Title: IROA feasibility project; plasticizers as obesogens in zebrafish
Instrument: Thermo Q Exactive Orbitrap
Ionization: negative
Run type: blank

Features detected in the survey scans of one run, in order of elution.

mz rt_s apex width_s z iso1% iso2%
229.108 540 9.1e3 2 - - -
82.029 540 8.8e3 7 - - -
88.003 541 6.4e4 1 - - -
112.989 541 5.8e4 8 - - -
231.124 541 2.3e4 2 - - -
88.003 542 6.1e4 23 - - -
98.024 542 2.4e4 44 - - -
429.210 542 1.8e4 5 - - -
95.025 542 1.7e4 9 - - -
94.925 542 1.1e4 27 - - -
90.998 542 2.0e4 5 - - -
151.040 542 2.1e4 10 - - -
78.958 542 1.5e4 4 - - -
148.950 543 8.8e3 13 - - -
139.051 543 8.4e3 3 - - -
198.894 544 1.5e4 8 - - -
78.958 546 1.4e4 2 - - -
95.025 546 1.3e4 18 - - -
92.025 546 4.7e4 11 - - -
181.976 546 9.9e3 3 - - -
248.910 547 8.9e3 9 - - -
78.958 548 1.5e4 5 - - -
199.097 548 1.1e4 4 - - -
130.965 548 1.8e4 192 - - -
149.024 549 3.4e4 17 - - -
112.989 549 5.8e4 6 - - -
92.928 550 1.5e4 13 - - -
463.256 550 1.2e4 3 1 22 -
84.990 551 2.2e4 9 - - -
90.998 552 2.0e4 6 - - -
201.114 552 1.0e4 4 - - -
82.971 552 1.6e4 29 - - -
252.137 553 2.0e4 3 - - -
243.124 554 5.3e4 2 1 18 -
253.144 554 2.5e4 3 1 10 -
83.036 554 2.0e4 23 - - -
226.966 554 1.8e4 215 - - -
175.097 554 9.1e3 5 - - -
271.050 554 3.9e4 2 1 16 -
277.067 554 2.9e4 2 1 8 -
